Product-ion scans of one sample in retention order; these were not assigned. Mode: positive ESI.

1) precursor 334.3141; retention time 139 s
ProductMz: 94.0411,106.8861,121.1240,122.0367,123.0455,124.0540,137.0606,142.0633,146.0587,147.9477,150.0632,151.0373,159.0943,167.0742,168.0538,169.0923,179.0194,185.0759,188.0640,192.9705,205.0992,206.1003,211.0862,214.0597,225.0979,231.0840,233.9146,247.0521,261.0561,264.0998,267.1709,291.1621,296.1403,303.1252,332.0891,332.2051
abundance: 32,38,40,32,40,42,100,30,41,35,38,33,30,69,29,36,34,28,39,34,32,30,30,40,32,30,31,39,32,32,38,38,39,62,32,32

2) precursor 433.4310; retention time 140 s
ProductMz: 111.9833,121.8675,143.0778,159.0968,164.1304,167.0390,167.1033,193.0479,219.0284,257.1326,287.1289,299.8291,301.1467,303.1216,311.1593,321.2465,321.6699,323.7693,352.1710,365.2283,369.0676,373.1257,379.3716,393.2231,410.1106,416.1934,427.4931,431.2740
abundance: 57,50,83,76,100,81,22,96,59,76,59,76,67,54,56,50,30,50,74,59,89,74,30,57,80,63,41,63

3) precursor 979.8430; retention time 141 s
ProductMz: 154.0253,154.1167,185.0404,185.0827,283.0434,291.0938,296.9416,305.1130,307.0345,318.0870,394.2097,404.8605,416.0387,432.9942,441.1684,464.0511,471.1159,479.1630,479.8586,481.1846,482.2021,498.6509,501.1557,501.2099,501.2447,502.1586,565.0742,601.2228,659.0325,674.3011,704.6920,737.2323,737.7241,741.2628,814.5709,886.1151
abundance: 8,10,14,14,14,13,14,9,9,10,12,8,9,11,8,9,7,8,9,12,11,11,100,9,13,37,9,11,8,8,11,9,11,10,8,9

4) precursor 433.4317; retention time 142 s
ProductMz: 112.8588,127.0392,127.0571,137.0567,151.9900,181.0752,184.9432,191.0707,198.9336,210.0841,218.9607,220.1223,232.9842,250.1295,251.1250,257.1358,258.1386,263.0821,263.1337,289.2231,310.0686,310.1667,315.1133,316.1562,331.1794,335.6592,339.3439,359.1618,373.1421,376.1385,388.0476,400.9786,405.1251,416.2015,430.2291,431.1293
abundance: 60,70,62,81,87,55,60,100,81,77,53,72,85,59,87,77,77,59,57,83,87,87,49,77,49,68,70,60,81,49,60,81,77,77,57,64

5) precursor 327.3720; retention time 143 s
ProductMz: 107.0486,120.0773,133.0867,133.8356,134.0866,144.0576,144.9929,149.0970,164.9854,177.1077,181.0430,183.1104,183.1346,187.1687,197.1332,214.0276,239.1473,256.9699,257.0273,267.1122,278.1905,278.2370,281.0820,283.1809,283.2278,285.2753,287.9522,291.1518,325.1587
abundance: 17,23,100,8,21,22,22,17,19,16,19,18,17,21,16,19,35,15,21,14,6,24,14,20,20,22,9,20,42

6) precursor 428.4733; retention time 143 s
ProductMz: 112.0443,122.9770,133.0862,135.0029,150.0875,155.0495,155.1040,174.0257,199.1189,209.0817,213.1465,244.1208,245.1354,246.0834,261.1235,262.1341,266.0434,270.9274,276.1533,300.9637,322.0672,323.1644,336.0239,346.7959,355.1870,365.0913,367.1702,379.1080,385.0432,411.2223,412.2201,413.1100,413.2256,413.9799,414.2229,425.7710
abundance: 16,13,15,19,14,22,18,15,13,14,6,19,18,21,6,10,21,12,18,14,24,16,19,17,9,11,15,8,12,100,13,13,21,11,14,17

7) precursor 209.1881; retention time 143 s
ProductMz: 106.0668,121.9905,140.9839,143.9931,145.9625,163.1123,169.1129,170.9681,189.1201,207.0983
abundance: 44,100,60,79,89,82,82,82,68,82

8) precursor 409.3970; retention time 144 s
ProductMz: 170.9866,179.0675,181.0835,218.0551,229.0831,231.1507,234.1188,237.0292,251.1190,254.1520,259.1438,261.1326,262.1377,272.2624,283.0808,297.0864,299.1993,317.0878,317.1126,342.3272,363.0796,373.8579,374.2158,386.3919,404.7013,405.4862,407.0303,407.1857,409.4023
abundance: 73,53,81,44,61,56,54,95,22,100,78,66,47,68,73,86,51,46,14,49,64,61,20,32,36,59,58,71,41

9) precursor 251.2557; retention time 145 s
ProductMz: 115.0509,139.0510,160.9873,175.0827,179.0302,180.0807,198.8020,205.1417,206.0004,207.1701,208.1192,215.0537,215.0946,225.0742,238.0749,249.0799
abundance: 75,59,53,59,56,27,54,32,76,22,71,100,20,63,64,73

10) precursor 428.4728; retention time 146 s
ProductMz: 97.0969,129.1042,130.0509,134.0868,181.0459,181.9144,184.0731,193.0812,199.0883,213.1642,217.1041,222.0486,222.0693,224.1587,243.1242,247.0303,251.1221,254.0758,261.1431,269.1457,279.0943,282.2511,283.0239,305.1588,306.1537,313.0825,323.1612,349.1718,367.1935,375.1786,383.0705,411.2205,411.3692,412.2119,413.2235,426.1381
abundance: 15,15,18,14,21,18,15,15,12,9,15,15,13,18,14,15,13,15,17,11,13,13,13,13,15,11,16,17,12,14,13,100,14,14,11,12

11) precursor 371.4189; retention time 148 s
ProductMz: 103.0395,133.0839,137.9689,158.0944,177.1102,179.1152,190.0598,195.9253,199.1834,206.8492,215.0301,219.0431,223.9350,234.1062,239.1411,240.0744,241.0805,249.9061,262.1598,271.1173,286.3168,287.0412,292.0657,309.3087,315.1345,327.2009,355.0706,369.1821,369.3504
abundance: 46,83,47,45,100,41,38,20,31,37,25,60,38,42,46,27,30,34,44,34,14,41,33,45,42,68,41,43,35

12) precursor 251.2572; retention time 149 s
ProductMz: 99.9864,130.0780,133.0059,150.0412,155.9750,158.9963,167.0132,175.0877,181.0778,207.0177,233.0723,249.0795,249.1203,249.1643,249.1926
abundance: 65,68,69,100,52,61,50,35,77,68,71,47,55,61,40

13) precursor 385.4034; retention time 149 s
ProductMz: 95.0839,119.0884,123.0810,127.0391,151.1424,163.0716,165.1260,169.0586,178.0834,179.1445,189.1269,197.0940,197.1387,207.1352,208.1217,208.1418,214.0275,225.1844,250.9893,251.1249,254.1452,257.0783,283.1597,316.0747,322.2314,329.0608,339.1972,343.0597,351.0962,367.1815,369.2662,371.2261,380.0577,382.8986,383.1284,383.1810
abundance: 10,11,26,9,9,10,10,10,11,9,20,8,12,100,11,18,11,13,9,8,8,11,11,10,8,9,9,10,11,9,9,52,9,10,15,11

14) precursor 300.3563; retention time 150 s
ProductMz: 115.0649,121.0579,147.1134,159.0913,181.1148,193.1302,202.1085,210.1124,219.0779,219.2546,227.9963,230.1344,231.0953,239.0821,239.1436,239.2390,241.1448,241.2344,250.1509,257.0893,257.2480,258.1187,259.0659,265.1736,269.0271,281.1313,284.1754,285.1188,285.1793,286.1175,297.1023,298.1458
abundance: 79,74,97,83,90,100,47,97,52,76,36,71,64,64,55,78,88,12,86,62,90,26,83,72,66,50,66,74,52,66,71,71

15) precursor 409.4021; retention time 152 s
ProductMz: 106.0254,124.0357,125.0616,162.0714,170.0476,192.0751,195.1122,205.0096,213.0701,214.0849,235.0958,250.0813,261.1221,265.0923,268.0779,278.1595,292.0680,295.1897,297.1979,305.1607,313.0703,315.0697,317.0854,331.1672,347.1539,352.1918,363.1572,367.2487,369.1195,374.1444,386.6675,387.2507,395.1931,405.0834,407.1886
abundance: 49,61,41,57,54,47,38,51,37,54,48,36,69,56,38,54,48,59,30,69,41,58,58,36,77,48,44,44,46,42,59,51,72,44,100

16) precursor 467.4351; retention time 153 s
ProductMz: 128.8456,185.0909,205.0091,209.0775,217.0761,239.0658,243.0914,247.0973,257.0731,265.1370,281.1336,283.1536,287.1473,318.1350,329.2682,333.1973,362.9366,388.7118,391.1990,392.2268,395.0416,411.2209,423.2306,425.1280,448.1646,449.2352,450.1888,455.0061,455.3882,455.4816,455.9998,458.4377
abundance: 42,81,69,88,47,71,83,58,58,100,56,66,86,53,20,100,41,68,41,88,15,58,88,51,61,75,44,15,14,15,32,29

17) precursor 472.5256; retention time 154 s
ProductMz: 95.0464,101.1310,133.0841,138.0662,153.0973,155.0113,177.1111,220.1385,227.0619,239.1442,251.1390,261.1350,301.1584,305.1565,305.1981,307.1722,307.9818,316.1965,320.7095,329.0839,332.1809,335.1796,356.7275,375.2180,386.1346,411.2252,427.0994,428.1239,429.0095,444.7547,455.2486,455.3178,456.2526,456.4628,457.2588,458.9787
abundance: 5,4,5,7,6,4,5,5,4,5,4,5,5,5,5,5,7,5,4,4,5,5,6,8,5,6,6,5,5,7,100,4,38,5,6,4

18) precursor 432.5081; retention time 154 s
ProductMz: 107.1138,129.0647,132.9706,133.0830,134.0880,144.0757,166.1620,174.1321,177.1117,190.9511,193.0825,197.1179,202.0059,216.0979,219.1153,223.1393,233.0890,234.0834,265.1596,267.1299,286.0389,289.1230,298.1274,309.1807,335.3872,345.0615,372.1985,385.1928,386.1233,397.2314,415.1033,415.2526,416.2544,416.3083,417.2574,419.8600
abundance: 19,11,18,29,14,10,13,11,23,11,13,15,12,11,11,11,17,13,13,11,15,12,11,13,13,13,13,14,12,13,13,100,56,11,16,16

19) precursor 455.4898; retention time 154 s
ProductMz: 97.0922,101.0730,129.0692,164.9792,169.0833,175.0944,176.1016,182.0713,198.9323,200.0424,212.0802,217.1053,222.1476,223.0709,261.1217,262.1420,267.0909,273.0717,301.0652,304.1943,305.1655,309.1667,337.0436,339.0778,367.2069,371.0248,372.0027,391.1752,403.1064,411.2218,438.2201,441.0738,442.8223,443.7021,453.1699,453.2064
abundance: 48,51,56,48,54,56,56,43,41,49,41,40,63,51,43,58,55,55,47,45,56,46,45,62,52,47,66,44,58,79,59,48,42,43,41,100

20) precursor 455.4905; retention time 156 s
ProductMz: 110.0644,111.0435,125.0282,129.0921,133.0858,137.0583,155.0661,163.0912,173.0262,173.0733,175.0948,177.1068,195.1176,199.0927,209.1095,213.0297,219.7701,221.0580,234.9035,239.1370,243.1165,257.1409,261.1336,277.1514,279.1359,287.1490,301.1659,305.1545,306.1658,331.1090,349.1859,367.1998,375.1957,432.2104,436.7436,452.7727
abundance: 48,100,49,46,46,42,75,47,55,54,86,55,36,43,62,43,47,44,49,44,52,35,76,42,75,65,41,43,59,46,47,38,46,41,41,46

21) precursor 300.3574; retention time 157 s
ProductMz: 102.0899,123.0140,128.9882,133.0902,134.0607,137.0560,145.0689,161.0495,165.2122,177.0539,182.0717,187.0789,191.1032,193.1507,194.1377,202.1082,203.0682,204.0761,206.1221,218.1390,221.9791,234.1692,235.0269,238.1381,246.1207,253.0478,257.2375,263.2294,265.1764,267.1696,272.0736,281.0874,283.1696,285.1384,286.1675,298.1728
abundance: 39,42,48,36,34,38,38,40,40,35,36,36,40,47,43,34,100,36,39,37,38,36,37,36,45,39,47,36,36,43,43,36,38,35,41,41

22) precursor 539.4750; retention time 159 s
ProductMz: 109.0294,131.0459,161.0596,163.0683,181.0475,183.0611,219.0067,220.0327,234.0839,237.0798,243.0793,247.1258,248.9591,255.1411,257.8945,262.1168,267.1565,274.0497,291.1436,294.0810,295.1568,307.1171,329.1893,345.1325,375.1494,393.2487,414.1399,437.1346,443.0075,449.1600,451.9475,453.6581,483.1795,493.1988,537.2241,537.2886
abundance: 41,39,44,40,36,34,45,36,44,42,40,35,45,44,41,41,51,45,34,37,48,44,39,40,36,40,43,38,51,37,35,48,36,43,100,50

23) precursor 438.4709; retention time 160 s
ProductMz: 131.1122,134.0493,150.1309,164.9210,165.1229,198.0807,207.0317,208.9802,214.0268,217.1265,225.1150,249.1227,251.0862,268.1628,270.9886,272.1133,291.0829,299.0946,309.2237,323.1418,335.0605,337.8818,365.3639,381.3687,385.0965,390.7083,392.1176,409.9278,423.2195,424.3132,436.1164,436.2286,436.7566
abundance: 67,80,67,79,79,57,67,74,84,62,67,72,70,61,49,51,51,54,77,57,61,62,62,59,49,93,100,74,72,46,64,48,84

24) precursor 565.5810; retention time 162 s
ProductMz: 123.0472,131.0688,136.0726,177.1308,187.0700,232.0913,233.0896,265.0936,267.1242,269.1580,276.1357,309.1327,311.1861,321.1275,322.1493,323.1453,333.0892,337.0994,338.1122,363.2104,368.1111,373.1253,385.1198,399.2100,401.0728,447.1301,460.1317,478.1240,501.1673,521.0269,528.1591,547.1160,562.1863,562.6298,563.2125,563.3239
abundance: 68,79,80,71,82,75,88,84,73,73,71,70,73,62,86,84,79,79,71,68,73,70,71,100,79,75,82,70,73,70,71,82,75,73,100,66

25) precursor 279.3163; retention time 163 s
ProductMz: 113.0571,120.0779,120.0942,127.0386,128.0476,134.0377,137.1004,144.0403,166.0890,187.0318,188.0946,191.0347,200.0457,204.1188,207.0602,209.0808,213.9161,225.0879,225.1387,231.0556,231.1161,235.0561,257.1698,259.0911,268.0974
abundance: 20,100,31,27,28,30,25,32,46,34,30,31,22,15,13,39,19,19,28,17,32,21,29,22,41

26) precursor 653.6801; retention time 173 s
ProductMz: 178.0908,181.0450,189.0018,194.0852,206.1251,228.9856,247.0760,271.0934,271.1393,283.0928,285.1237,289.0393,299.0773,313.1373,317.0791,335.3190,397.0383,397.1454,410.1130,411.1446,414.7034,459.2231,464.9804,465.1220,468.0705,483.6787,501.2255,513.3163,566.2747,571.3096,589.7137,619.0371,625.4150,633.3521,649.0771,650.1268
abundance: 58,42,52,62,51,83,56,70,45,56,67,46,46,70,67,45,42,49,51,43,61,58,46,74,45,62,65,43,100,48,58,61,56,42,54,42

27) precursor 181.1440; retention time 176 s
ProductMz: 86.0874,101.0215,108.0182,110.0314,112.9538,113.9584,121.0493,125.0620,137.0565,140.9553,141.9561,142.9585,145.0262,159.9660,163.1324
abundance: 69,62,64,51,53,31,70,47,59,100,61,51,49,59,53

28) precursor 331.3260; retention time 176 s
ProductMz: 109.0339,109.0983,125.0976,129.0564,135.0443,137.0616,145.1029,152.0585,153.0795,155.1013,161.0601,168.9652,176.0656,177.1127,189.0856,191.0869,193.1084,194.0782,198.0615,202.1031,207.1008,210.0953,213.0532,219.1223,255.1019,261.0942,264.3289,273.0107,281.1143,285.1107,287.1266,301.1427,303.0795,311.1089,311.1214,311.1869
abundance: 46,40,50,40,50,41,39,39,56,44,42,40,40,39,71,41,48,64,39,39,47,40,40,43,53,56,43,42,79,47,100,45,42,53,80,41

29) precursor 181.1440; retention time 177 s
ProductMz: 93.0326,112.9580,118.9982,123.0012,125.0598,139.0272,147.1161,174.0990,177.9797,179.2216
abundance: 57,93,73,54,46,55,64,31,61,100

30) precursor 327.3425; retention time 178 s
ProductMz: 127.0771,129.0609,133.0846,153.0661,172.0910,173.0975,174.0805,181.0508,186.0860,188.1143,199.0962,208.0986,219.1192,230.1112,251.1498,252.1294,262.1417,263.1527,270.0500,274.1433,287.1454,293.1784,293.2057,296.1534,299.0780,303.1368,305.1563,307.1809,311.1239,316.1812,316.6813
abundance: 48,41,69,43,45,40,39,40,39,37,39,60,42,100,43,47,43,36,36,47,65,37,36,71,39,50,74,36,48,46,88

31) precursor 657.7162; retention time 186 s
ProductMz: 140.0115,155.8923,181.0502,191.8765,197.1379,219.0716,240.9837,256.2484,276.0230,279.1791,285.1327,286.1305,287.0130,287.1310,303.0890,307.1067,323.1343,349.1140,363.1305,393.1835,393.3818,394.1926,395.1332,395.1963,396.2007,397.1133,398.2402,414.2169,463.2482,474.0729,534.2351,557.0552,580.4579,611.2294,623.2419,654.3233
abundance: 32,46,33,37,43,37,31,34,45,39,100,33,51,33,33,36,32,39,33,92,35,49,31,31,32,31,46,36,31,42,60,44,36,32,32,32

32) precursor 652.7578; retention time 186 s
ProductMz: 107.0481,129.0989,174.0275,177.1121,219.1246,221.1350,246.9695,249.0470,265.1602,266.1721,266.2045,284.9234,285.1274,297.1292,321.1701,322.1015,331.1453,350.9456,351.1805,353.2242,362.0583,393.1880,397.2339,409.0255,419.1804,501.2607,503.3031,522.7357,535.0955,543.0972,552.1303,591.3427,632.3254,635.3895,636.3824,651.2429
abundance: 27,26,25,27,25,25,31,36,39,27,29,25,72,25,28,26,25,29,28,33,26,80,29,26,32,27,28,32,26,29,27,28,28,100,58,26

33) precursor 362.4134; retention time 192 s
ProductMz: 100.0614,111.0727,124.0805,124.0890,131.0708,133.0847,134.0906,138.0639,146.0941,147.0429,155.0985,156.0585,162.0659,177.1097,199.1246,217.0995,219.1196,221.1351,241.1408,243.1509,263.1468,265.1681,268.0740,285.1547,318.0818,325.2071,340.2000,347.1383,347.1977,351.7207,359.7254,360.1217,360.2044,360.7148
abundance: 22,17,17,20,17,100,15,16,17,17,51,20,26,63,47,16,15,58,20,16,20,18,15,16,17,16,17,16,16,19,19,16,63,17

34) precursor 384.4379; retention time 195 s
ProductMz: 99.0431,111.0424,133.0867,140.0657,146.0965,146.1205,155.0952,168.1071,177.1085,185.0046,199.1236,221.1389,222.1422,243.1544,261.1191,263.1487,267.0656,273.3387,293.0923,302.1198,307.1799,309.1884,324.9109,347.1875,349.0509,351.1992,353.2179,360.2017,362.2182,374.2213,376.8665,382.1148,382.1945,382.3910,382.7141
abundance: 27,27,50,37,34,27,30,32,100,32,32,87,26,58,27,32,28,27,29,25,47,25,25,29,25,31,37,31,73,33,25,25,58,25,31

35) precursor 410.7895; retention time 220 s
ProductMz: 122.0849,123.0388,133.0853,155.0960,162.9877,173.0819,177.1121,177.1367,190.1146,199.1216,209.1132,210.1140,212.1315,221.1351,232.1254,243.1506,254.1439,287.1557,317.1129,322.2099,336.0747,365.0417,370.0925,374.1920,374.2497,389.1720,402.7854,403.9122,404.9087,408.9012,409.2154,409.2562
abundance: 34,27,29,100,34,37,77,30,32,57,32,38,27,34,49,85,49,30,36,32,31,27,31,31,46,35,32,34,30,30,49,42

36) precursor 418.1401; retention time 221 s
ProductMz: 111.0705,133.0856,146.0923,155.0958,166.0879,168.1062,175.0946,177.1107,178.1156,188.1060,190.1188,198.0923,198.1119,199.1248,205.1497,210.1192,221.1348,222.1440,232.1288,236.1471,243.1521,254.1430,265.1657,279.8320,309.1886,310.1990,311.1954,366.2171,399.2459,401.1587,415.8925
abundance: 28,46,13,29,15,22,19,100,12,12,13,12,14,58,15,14,81,14,12,13,54,12,35,13,14,14,13,13,13,27,16

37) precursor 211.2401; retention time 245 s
ProductMz: 109.0610,122.0607,123.0387,134.0312,149.0119,150.0557,169.8407,177.0546,187.8088,194.1551
abundance: 67,56,65,62,85,71,25,87,100,77

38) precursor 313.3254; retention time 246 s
ProductMz: 121.1107,130.0734,136.9611,142.0821,142.1397,146.1211,149.0556,151.1080,175.1455,177.1658,203.1427,212.1986,212.2322,213.2044,220.9997,233.2240,235.1362,241.0618,246.9579,252.0053,256.1251,258.2151,272.0746,273.0963,277.1889,293.2672,310.6888
abundance: 40,38,36,44,6,41,36,49,28,11,37,100,40,38,29,39,43,13,41,6,41,35,40,49,54,50,37

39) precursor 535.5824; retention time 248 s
ProductMz: 91.8771,101.9437,109.0652,115.0721,133.0874,145.0192,155.0965,171.0643,175.0877,185.0920,193.0837,205.0901,220.0897,243.1425,249.7929,250.8034,254.1418,268.1897,292.1133,319.1883,322.0957,331.0815,345.0379,365.6922,370.1309,373.2035,374.1728,392.2450,455.6627,466.1497,466.6568,475.1804,509.2598,514.6693,533.9661,534.0580
abundance: 61,68,68,59,62,65,87,59,66,100,64,65,64,80,65,69,91,62,62,74,87,77,64,62,76,62,62,61,66,62,61,66,88,76,74,72

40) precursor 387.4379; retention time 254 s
ProductMz: 91.0574,99.0401,99.9113,113.0603,113.1089,155.0750,177.0529,190.2309,190.9974,191.0359,204.0809,216.0770,226.1420,230.1543,231.1667,236.0844,256.0966,267.0607,277.2204,282.8977,292.1013,297.2109,313.0766,315.2068,330.1643,333.1575,335.2455,337.1060,339.2027,353.2377,357.1189,362.0542,368.2060,369.2147,371.2034,385.2169
abundance: 92,62,44,59,64,91,56,66,53,62,77,52,72,52,50,100,56,45,69,86,53,41,50,58,61,42,77,41,47,59,97,59,50,66,66,66

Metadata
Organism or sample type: Homo sapiens
Acquired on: maXis
Method: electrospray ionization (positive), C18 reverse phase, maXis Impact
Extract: ethanol-water (1:1)
Clinical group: healthy
Material: skin swab
Data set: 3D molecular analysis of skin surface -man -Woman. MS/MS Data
